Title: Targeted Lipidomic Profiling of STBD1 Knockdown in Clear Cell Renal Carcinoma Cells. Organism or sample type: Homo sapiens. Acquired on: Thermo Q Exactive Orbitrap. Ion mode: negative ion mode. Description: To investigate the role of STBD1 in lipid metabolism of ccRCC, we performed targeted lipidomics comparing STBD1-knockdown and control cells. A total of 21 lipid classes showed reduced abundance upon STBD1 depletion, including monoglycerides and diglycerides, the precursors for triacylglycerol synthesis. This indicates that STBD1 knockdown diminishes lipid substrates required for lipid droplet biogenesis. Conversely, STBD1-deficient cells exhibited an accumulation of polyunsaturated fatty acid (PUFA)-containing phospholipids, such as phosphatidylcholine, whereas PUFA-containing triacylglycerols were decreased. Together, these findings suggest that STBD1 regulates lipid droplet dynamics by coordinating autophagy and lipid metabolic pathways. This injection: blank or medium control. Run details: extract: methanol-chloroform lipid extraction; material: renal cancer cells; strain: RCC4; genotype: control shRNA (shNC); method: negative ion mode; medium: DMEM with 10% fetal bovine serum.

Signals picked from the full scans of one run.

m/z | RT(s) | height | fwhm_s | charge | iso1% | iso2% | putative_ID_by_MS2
370.8391 | 4 | 1.5e5 | 10 | - | - | - |
224.9085 | 6 | 6.6e5 | 11 | - | - | - |
324.8462 | 6 | 4.2e5 | 10 | - | - | - |
241.8988 | 7 | 2.3e5 | 11 | - | - | - |
214.8796 | 9 | 3.4e5 | 13 | - | - | - |
205.8394 | 17 | 3.5e5 | 8 | - | - | - |
207.8364 | 17 | 3.4e5 | 8 | - | - | - |
225.7981 | 22 | 2.4e5 | 29 | - | - | - |
227.7952 | 22 | 1.7e5 | 21 | - | - | - |
329.8462 | 22 | 1.5e5 | 24 | 1 | 18 | 74 |
234.8197 | 24 | 3.1e5 | 25 | - | - | - |
287.9036 | 24 | 1.8e5 | 22 | 1 | 21 | - |
467.9043 | 25 | 1.4e5 | 22 | 1 | 31 | 53 |
215.8456 | 27 | 3.3e5 | 22 | - | - | - |
242.9057 | 28 | 3.0e5 | 22 | - | - | - |
200.8584 | 30 | 5.1e6 | 22 | - | - | - |
258.9008 | 30 | 1.7e6 | 22 | - | - | - |
201.8586 | 30 | 1.3e6 | 22 | - | - | - |
200.8512 | 30 | 1.2e6 | 21 | - | - | - |
417.8759 | 30 | 1.1e6 | 19 | - | - | - |
299.7765 | 30 | 8.2e5 | 19 | 1 | 34 | 22 |
443.8235 | 30 | 6.7e5 | 21 | 1 | 25 | 59 |
202.8571 | 30 | 3.2e5 | 22 | 1 | 6 | - |
201.8489 | 30 | 2.9e5 | 19 | 1 | 15 | - |
419.8751 | 30 | 1.9e5 | 19 | - | - | - |
358.8262 | 30 | 1.8e5 | 19 | 1 | 36 | 12 |
567.8296 | 31 | 3.1e5 | 17 | 1 | 42 | 39 |
401.8809 | 31 | 2.1e5 | 19 | - | - | - |
283.7814 | 31 | 1.9e5 | 19 | - | - | - |
415.8815 | 31 | 1.9e5 | 17 | - | - | - |
222.8405 | 33 | 2.0e5 | 21 | - | - | - |
418.8764 | 35 | 4.4e5 | 19 | - | - | - |
259.9006 | 35 | 3.6e5 | 22 | 1 | 9 | - |
256.9063 | 35 | 1.9e5 | 21 | - | - | - |
340.9403 | 39 | 6.2e5 | 19 | 1 | 24 | - |
319.8173 | 43 | 9.0e5 | 6 | - | - | - |
321.8142 | 43 | 8.8e5 | 6 | - | - | - |
261.7752 | 43 | 4.1e5 | 6 | - | - | - |
263.7722 | 43 | 4.0e5 | 6 | - | - | - |
323.8112 | 43 | 3.2e5 | 6 | - | - | - |
215.8682 | 43 | 1.5e5 | 8 | - | - | - |
212.9104 | 44 | 1.0e6 | 6 | - | - | - |
216.8535 | 44 | 4.6e5 | 5 | - | - | - |
267.0736 | 46 | 3.9e7 | 4 | 1 | 11 | 1 |
243.0621 | 46 | 1.2e7 | 4 | - | - | - |
282.0844 | 46 | 2.2e6 | 4 | - | - | - |
278.9815 | 46 | 8.1e5 | 4 | - | - | - |
268.0705 | 46 | 4.2e5 | 4 | - | - | - |
208.0646 | 46 | 3.1e5 | 4 | - | - | - |
200.0558 | 46 | 2.5e5 | 4 | - | - | - |
231.9314 | 46 | 1.8e5 | 8 | - | - | - |
335.0611 | 47 | 2.0e6 | 4 | - | - | - |
289.0679 | 47 | 1.4e6 | 6 | - | - | - |
333.0936 | 47 | 1.1e6 | 4 | 1 | 16 | - |
403.0467 | 47 | 9.1e5 | 4 | - | - | - |
225.0612 | 47 | 7.4e5 | 4 | - | - | - |
203.0200 | 47 | 4.0e5 | 4 | - | - | - |
214.0481 | 47 | 2.8e5 | 8 | - | - | - |
367.1050 | 47 | 2.5e5 | 6 | - | - | - |
257.0762 | 47 | 2.3e5 | 6 | - | - | - |
242.0797 | 47 | 2.3e5 | 9 | - | - | - |
229.1554 | 47 | 2.1e5 | 6 | - | - | - |
341.1087 | 47 | 1.6e5 | 6 | - | - | - |
248.9604 | 49 | 4.3e6 | 9 | - | - | - |
316.9480 | 49 | 3.1e6 | 4 | 1 | 6 | - |
277.0737 | 49 | 2.6e6 | 6 | - | - | - |
384.9355 | 49 | 1.8e6 | 4 | - | - | - |
452.9230 | 49 | 1.3e6 | 4 | - | - | - |
213.0489 | 49 | 1.0e6 | 4 | - | - | - |
520.9102 | 49 | 6.8e5 | 4 | - | - | - |
236.0150 | 49 | 6.3e5 | 4 | - | - | - |
248.0539 | 49 | 5.9e5 | 6 | - | - | - |
270.9892 | 49 | 5.2e5 | 6 | 1 | 14 | - |
276.0774 | 49 | 5.0e5 | 4 | - | - | - |
277.1228 | 49 | 4.4e5 | 4 | - | - | - |
588.8981 | 49 | 4.2e5 | 4 | - | - | - |
302.1011 | 49 | 3.4e5 | 9 | - | - | - | C9H21NO8P-
304.0028 | 49 | 3.0e5 | 4 | - | - | - |
292.9869 | 49 | 2.8e5 | 4 | - | - | - |
247.0630 | 49 | 2.6e5 | 4 | - | - | - |
349.0241 | 49 | 2.5e5 | 4 | - | - | - |
655.1243 | 49 | 2.3e5 | 4 | - | - | - |
360.9744 | 49 | 2.2e5 | 4 | - | - | - |
216.0682 | 49 | 2.2e5 | 6 | - | - | - |
271.0701 | 49 | 2.1e5 | 4 | - | - | - |
322.0133 | 49 | 2.0e5 | 4 | - | - | - |
495.1415 | 49 | 1.9e5 | 4 | - | - | - |
332.9220 | 50 | 5.1e5 | 5 | - | - | - |
468.8968 | 50 | 4.8e5 | 6 | - | - | - |
226.9626 | 50 | 3.8e5 | 6 | - | - | - |
242.0467 | 50 | 3.3e5 | 5 | - | - | - |
264.9345 | 50 | 3.3e5 | 5 | - | - | - |
297.1346 | 50 | 1.8e5 | 5 | - | - | - |
552.8584 | 50 | 1.7e5 | 6 | - | - | - |
243.9679 | 52 | 1.4e6 | 8 | - | - | - |
306.0768 | 52 | 2.6e5 | 13 | 1 | 14 | - |
484.8710 | 52 | 1.7e5 | 6 | - | - | - |
244.9678 | 52 | 1.6e5 | 6 | - | - | - |
534.2280 | 57 | 1.3e6 | 10 | 1 | 36 | 9 |
242.1761 | 57 | 7.3e5 | 10 | 1 | 13 | - |
568.1412 | 57 | 3.0e5 | 8 | 1 | 36 | - |
511.2145 | 57 | 2.6e5 | 8 | 1 | 24 | - |
321.1280 | 57 | 2.5e5 | 6 | - | - | - |
420.2508 | 58 | 2.3e6 | 6 | 1 | 22 | 4 |
513.1224 | 58 | 2.0e6 | 10 | 1 | 32 | 8 |
374.2451 | 58 | 1.5e6 | 6 | 1 | 23 | - |
459.2029 | 58 | 1.0e6 | 8 | 1 | 31 | 6 |
835.3882 | 58 | 9.6e5 | 8 | 1 | 44 | 15 |
834.3914 | 58 | 2.1e5 | 8 | - | - | - |
496.1198 | 58 | 1.9e5 | 10 | 1 | 41 | - |
500.8450 | 58 | 1.5e5 | 11 | - | - | - |
265.1481 | 60 | 5.0e6 | 10 | 1 | 13 | 5 |
309.1711 | 60 | 3.8e5 | 8 | 1 | 16 | - |
449.1740 | 60 | 3.7e5 | 10 | 1 | 23 | 32 |
558.1197 | 60 | 2.0e5 | 10 | 1 | 34 | - |
293.1761 | 61 | 6.2e6 | 6 | 1 | 19 | 2 | C17H25O4-
236.1052 | 61 | 1.3e6 | 6 | 1 | 13 | - |
221.1544 | 61 | 6.6e5 | 6 | 1 | 15 | - | C14H21O2-
431.1842 | 61 | 3.3e5 | 6 | 1 | 23 | - |
372.1849 | 61 | 2.8e5 | 6 | - | - | - |
361.1634 | 61 | 1.9e5 | 6 | - | - | - | C18H26NaO6-
220.1465 | 61 | 1.8e5 | 6 | - | - | - |
333.1358 | 61 | 1.6e5 | 8 | - | - | - |
356.9144 | 63 | 2.0e6 | 15 | 1 | 27 | 13 |
239.1287 | 63 | 1.0e6 | 6 | 1 | 14 | - |
421.2269 | 63 | 3.9e5 | 6 | 1 | 22 | - |
393.1015 | 63 | 3.1e5 | 6 | 1 | 20 | - |
390.2402 | 63 | 2.5e5 | 5 | 1 | 26 | - |
354.9200 | 63 | 2.1e5 | 11 | 1 | 15 | - |
342.8624 | 63 | 1.4e5 | 16 | 1 | 21 | - |
340.9405 | 65 | 7.4e5 | 24 | 1 | 23 | - |
238.8145 | 65 | 2.0e5 | 15 | - | - | - |
222.8406 | 65 | 1.5e5 | 29 | - | - | - |
200.8585 | 70 | 1.1e6 | 32 | - | - | - |
666.0603 | 70 | 6.8e5 | 11 | 1 | 49 | 13 |
201.8587 | 70 | 3.2e5 | 32 | 1 | 7 | 4 |
200.8516 | 70 | 1.5e5 | 24 | - | - | - |
258.9009 | 76 | 3.8e5 | 32 | - | - | - |
500.2789 | 86 | 1.5e5 | 11 | 1 | 27 | 5 |
540.3311 | 108 | 5.9e5 | 11 | 1 | 25 | 6 |
566.3465 | 110 | 4.0e5 | 14 | 1 | 30 | 9 | LPC 18:1, C26H52NO7P [M+HCOO]-
573.3905 | 111 | 1.1e7 | 11 | 1 | 29 | 6 |
572.3845 | 111 | 7.0e5 | 11 | - | - | - |
513.3691 | 111 | 4.3e5 | 11 | 1 | 28 | 8 |
709.3653 | 111 | 2.4e5 | 11 | 1 | 36 | 7 |
641.3781 | 113 | 5.8e5 | 11 | 1 | 32 | 6 |
599.3206 | 113 | 3.2e5 | 11 | 1 | 31 | 8 | LPI 18:0, C27H53O12P [M-H]-
478.2942 | 113 | 3.0e5 | 14 | 1 | 31 | - | LPE 18:1, C23H46NO7P [M-H]-
485.3381 | 116 | 2.9e6 | 10 | 1 | 25 | 4 |
553.3259 | 116 | 1.5e5 | 11 | 1 | 46 | - |
484.3319 | 118 | 1.9e5 | 11 | - | - | - |
795.2746 | 119 | 1.5e5 | 11 | 1 | 49 | 18 |
436.2839 | 127 | 4.4e5 | 11 | 1 | 27 | 3 | C21H43NO6P-
568.3629 | 153 | 4.7e5 | 11 | 1 | 32 | 7 |
480.3102 | 160 | 2.9e5 | 11 | 1 | 24 | 5 |
327.1275 | 160 | 1.6e5 | 10 | 1 | 7 | - |
464.3152 | 183 | 3.5e5 | 11 | 1 | 25 | 5 | C23H47NO6P-
396.2184 | 208 | 2.2e5 | 13 | 1 | 28 | 3 |
465.3049 | 210 | 2.5e5 | 12 | 1 | 27 | 3 |
355.1585 | 235 | 1.9e6 | 10 | 1 | 12 | 3 |
400.1561 | 235 | 3.8e5 | 10 | 1 | 23 | 5 |
610.3911 | 235 | 3.1e5 | 8 | 1 | 40 | 12 |
374.1324 | 235 | 2.6e5 | 11 | 1 | 25 | 35 |
384.1613 | 235 | 2.6e5 | 14 | 1 | 27 | - |
356.1605 | 235 | 2.4e5 | 11 | - | - | - |
594.3963 | 235 | 2.3e5 | 10 | 1 | 45 | 13 |
293.1762 | 236 | 3.0e5 | 11 | 1 | 20 | - | C17H25O4-
381.1743 | 246 | 3.3e5 | 13 | 1 | 26 | 7 |
426.1721 | 248 | 1.5e5 | 11 | 1 | 29 | - |
443.2479 | 319 | 2.0e5 | 9 | 1 | 30 | 7 |
578.1417 | 319 | 1.5e5 | 9 | 1 | 40 | 36 |
865.5031 | 328 | 2.1e5 | 19 | 1 | 62 | - |
316.9480 | 334 | 2.9e5 | 13 | - | - | - |
248.9604 | 334 | 2.5e5 | 11 | 1 | 9 | - |
446.9060 | 334 | 2.1e5 | 11 | 1 | 6 | - |
520.9103 | 334 | 2.1e5 | 13 | 1 | 13 | - |
514.8934 | 334 | 2.0e5 | 11 | 1 | 11 | - |
588.8981 | 334 | 1.9e5 | 11 | 1 | 6 | - |
242.9433 | 334 | 1.4e5 | 9 | - | - | - |
383.1897 | 336 | 2.3e6 | 8 | 1 | 21 | 3 |
293.1761 | 336 | 4.1e5 | 9 | 1 | 21 | - | C17H25O4-
402.1637 | 336 | 4.1e5 | 6 | 1 | 22 | 31 |
452.9231 | 336 | 3.3e5 | 9 | 1 | 7 | - |
666.4536 | 336 | 3.0e5 | 6 | 1 | 48 | 10 |
384.9355 | 336 | 2.8e5 | 11 | 1 | 6 | - |
378.9185 | 336 | 2.5e5 | 9 | 1 | 8 | - |
428.1874 | 336 | 2.4e5 | 9 | 1 | 23 | - |
650.4589 | 336 | 2.4e5 | 6 | 1 | 50 | - |
473.2828 | 336 | 2.0e5 | 8 | 1 | 27 | - |
235.9259 | 336 | 1.9e5 | 9 | - | - | - |
461.1447 | 336 | 1.9e5 | 8 | 1 | 24 | 37 |
459.1441 | 336 | 1.4e5 | 8 | - | - | - |
458.1453 | 336 | 1.4e5 | 8 | - | - | - |
915.5996 | 350 | 1.5e5 | 8 | 1 | 75 | 20 |
793.5033 | 386 | 1.9e5 | 22 | 1 | 46 | - | PG 38:6, C44H75O10P [M-H]-
1354.7851 | 394 | 1.2e6 | 8 | 1 | 74 | 32 |
819.5189 | 394 | 8.0e5 | 19 | 1 | 56 | 16 |
1422.7732 | 394 | 2.6e5 | 8 | 1 | 73 | 28 |
1151.7060 | 400 | 9.6e5 | 8 | 1 | 65 | 24 |
1219.6932 | 400 | 2.4e5 | 8 | 1 | 60 | 22 |
